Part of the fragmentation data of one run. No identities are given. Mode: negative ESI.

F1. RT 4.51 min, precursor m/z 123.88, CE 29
123.73/100%;104.89/12%;101.96/1%;96.93/3%;95.01/2%;92.97/2%;91.88/7%;90.87/9%;79.68/55%;79.04/12%;61.74/64%;59.73/8%;58.91/2%

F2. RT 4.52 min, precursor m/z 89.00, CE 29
88.72/100%;76.02/1%

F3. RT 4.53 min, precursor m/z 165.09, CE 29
164.82/53%;149.97/20%;148.90/100%;148.19/17%;146.98/49%;146.07/7%;144.87/5%;137.93/8%;136.89/77%;135.89/37%;134.95/11%;133.92/26%;132.87/61%;131.97/15%;120.83/55%;119.89/5%;118.86/8%;117.86/14%;102.93/24%;101.82/21%;100.85/22%;99.96/6%;92.75/26%;91.76/6%;90.79/11%;88.81/6%;87.96/5%;86.67/16%;83.80/11%;75.86/7%;74.82/18%;73.83/19%;71.75/7%;60.89/9%;60.00/6%;59.36/6%

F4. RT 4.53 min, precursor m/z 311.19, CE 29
294.15/16%;293.04/100%;268.23/13%;267.17/80%

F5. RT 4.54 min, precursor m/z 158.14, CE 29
158.07/100%;128.95/1%;112.96/1%

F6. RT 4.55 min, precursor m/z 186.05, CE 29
185.96/16%;168.80/4%;168.00/49%;166.86/100%;165.81/32%;164.92/4%;155.06/8%;154.20/6%;148.92/13%;147.93/44%;146.98/39%;145.95/13%;141.84/9%;140.96/22%;140.06/9%;136.88/5%;135.95/5%;135.05/6%;134.41/5%;124.96/36%;123.91/50%;122.83/19%;121.82/9%;120.71/8%;116.78/6%;115.85/16%;111.25/5%;110.38/6%;103.96/4%;92.85/15%;91.64/11%;90.79/19%;89.87/8%;88.63/5%;72.79/5%;58.85/4%

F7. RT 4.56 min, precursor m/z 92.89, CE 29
92.71/100%;91.75/6%

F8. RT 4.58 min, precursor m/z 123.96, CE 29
123.80/100%;108.77/3%;107.86/1%;104.89/19%;103.74/7%;96.96/8%;95.90/1%;91.82/4%;90.87/14%;80.89/2%;79.64/55%;78.97/16%;61.78/85%;59.75/5%

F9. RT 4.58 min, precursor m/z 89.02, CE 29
88.82/100%;87.99/16%

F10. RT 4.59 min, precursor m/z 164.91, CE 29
164.88/38%;149.93/13%;148.77/100%;146.78/57%;145.69/9%;137.01/96%;135.93/25%;135.06/10%;134.08/5%;132.91/62%;131.87/15%;121.74/14%;120.91/55%;119.92/10%;118.88/10%;118.11/9%;117.13/5%;115.03/6%;106.82/5%;102.86/19%;101.78/33%;100.76/27%;100.07/11%;98.72/5%;92.92/34%;91.92/10%;90.75/6%;86.88/20%;84.65/7%;83.82/12%;75.77/13%;74.88/18%;73.73/29%;72.74/6%;60.68/7%;59.87/10%

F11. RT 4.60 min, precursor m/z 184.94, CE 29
185.00/56%;170.80/3%;166.96/95%;165.97/100%;165.05/25%;155.90/5%;154.93/5%;153.98/12%;152.86/8%;148.00/23%;146.90/43%;145.89/26%;145.00/4%;141.91/4%;140.96/51%;139.93/20%;134.71/6%;133.88/4%;128.87/5%;125.04/12%;123.89/12%;122.98/10%;121.96/19%;120.90/18%;120.13/4%;116.95/3%;115.77/17%;114.76/11%;111.83/3%;108.87/7%;103.00/4%;92.77/18%;91.83/15%;90.83/20%;89.67/14%;88.74/8%

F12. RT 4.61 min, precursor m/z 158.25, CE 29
157.99/100%;114.85/1%;112.92/1%

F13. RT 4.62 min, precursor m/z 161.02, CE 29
161.03/39%;142.87/13%;141.42/4%;133.88/2%;132.92/41%;132.14/7%;130.92/49%;129.86/11%;128.91/3%;124.64/1%;117.60/2%;116.65/100%;114.95/9%;114.00/2%;112.77/9%;109.54/1%;102.81/4%;101.86/2%;100.69/21%;98.69/7%;97.69/2%;96.90/18%;88.85/17%;87.72/3%;86.77/4%;84.90/14%;82.77/5%;80.91/3%;72.62/24%;70.87/6%;58.90/8%

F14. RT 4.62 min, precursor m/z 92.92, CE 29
92.88/100%;91.99/11%

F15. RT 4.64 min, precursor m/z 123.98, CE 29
123.69/100%;108.85/1%;107.96/1%;105.74/3%;104.91/8%;96.84/6%;92.91/2%;90.84/12%;80.97/1%;79.77/43%;79.15/12%;68.90/1%;61.67/47%;59.83/5%

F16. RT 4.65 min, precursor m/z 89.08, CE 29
88.78/100%;87.92/12%

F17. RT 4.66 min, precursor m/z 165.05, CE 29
164.93/51%;150.01/10%;148.88/100%;148.12/12%;147.02/51%;138.03/5%;136.91/91%;135.84/30%;135.01/9%;133.90/25%;132.84/54%;131.85/11%;121.97/11%;121.11/34%;120.14/11%;118.89/6%;117.94/6%;104.83/6%;103.91/7%;102.89/19%;101.83/32%;100.94/27%;99.84/8%;92.88/42%;91.96/8%;90.88/5%;87.85/5%;86.80/18%;83.79/7%;75.89/15%;74.93/21%;73.89/22%;72.73/6%;70.79/6%;60.74/17%;59.73/4%

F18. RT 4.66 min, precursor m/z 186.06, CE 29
186.15/18%;168.94/4%;167.91/39%;166.88/100%;165.93/30%;164.92/4%;157.94/4%;156.05/4%;154.93/6%;154.03/5%;148.94/16%;147.89/42%;146.85/37%;145.95/11%;141.81/10%;140.90/18%;139.84/6%;135.76/8%;134.89/6%;124.95/37%;123.94/30%;123.02/18%;121.81/10%;120.80/5%;116.85/13%;115.72/15%;110.92/3%;110.24/3%;103.89/5%;93.76/3%;92.80/23%;91.77/20%;90.80/13%;90.04/6%;89.29/5%;87.77/4%

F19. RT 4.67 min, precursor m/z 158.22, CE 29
157.98/100%;138.93/1%;128.88/1%;114.90/1%;112.98/1%

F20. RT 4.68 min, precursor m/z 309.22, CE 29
292.38/4%;291.20/100%;211.20/12%;171.03/3%

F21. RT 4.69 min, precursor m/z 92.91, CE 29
92.82/100%;72.93/1%

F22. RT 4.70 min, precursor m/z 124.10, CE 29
123.78/100%;105.00/12%;104.04/7%;96.76/9%;91.87/6%;90.73/11%;82.84/3%;80.73/3%;79.77/45%;78.92/10%;61.78/81%

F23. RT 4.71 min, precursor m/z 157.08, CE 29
156.99/100%;138.99/1%;112.95/1%

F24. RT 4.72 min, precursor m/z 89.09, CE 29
88.76/100%;74.95/1%;70.94/1%

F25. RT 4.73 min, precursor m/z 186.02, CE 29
186.12/21%;168.93/6%;167.91/35%;166.99/55%;165.92/29%;164.85/2%;156.04/2%;154.82/5%;153.93/4%;153.02/3%;148.90/8%;147.89/28%;147.02/19%;145.74/9%;142.01/4%;141.02/100%;139.78/5%;135.97/3%;135.03/3%;133.91/2%;124.89/22%;123.94/19%;122.79/10%;121.80/10%;116.92/6%;115.92/11%;114.92/3%;110.76/3%;109.86/2%;103.89/3%;93.86/2%;92.87/10%;91.86/16%;90.86/10%;90.02/5%;88.92/3%

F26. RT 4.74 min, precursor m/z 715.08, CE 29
671.22/100%;366.98/2%;307.07/2%

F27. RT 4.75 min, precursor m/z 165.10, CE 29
164.93/34%;149.85/13%;148.85/78%;147.99/12%;146.77/41%;138.05/9%;136.96/100%;136.03/22%;135.10/11%;134.04/17%;132.98/42%;132.05/14%;121.87/7%;120.81/29%;119.83/7%;118.95/10%;117.90/7%;105.10/5%;103.92/6%;102.82/11%;101.86/16%;100.73/29%;99.75/17%;92.76/28%;92.04/7%;90.85/5%;87.99/5%;86.77/17%;84.90/5%;83.90/7%;82.86/4%;75.84/8%;74.76/24%;73.83/22%;60.80/8%;59.76/5%

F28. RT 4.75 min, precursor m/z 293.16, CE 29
237.12/1%;235.98/100%;221.10/32%

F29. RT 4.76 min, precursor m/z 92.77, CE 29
92.72/100%;61.03/1%

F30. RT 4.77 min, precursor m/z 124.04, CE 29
123.88/100%;104.95/9%;96.88/13%;95.99/2%;90.70/12%;80.98/5%;79.72/38%;78.90/9%;61.66/42%;59.58/7%

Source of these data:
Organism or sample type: Nicotiana tabacum
Strain: White Burley
Material: leaf
Method: LC-MS negative ion mode, Thermo LTQ
Dataset: M-CMV infected Nicotiana tabacum
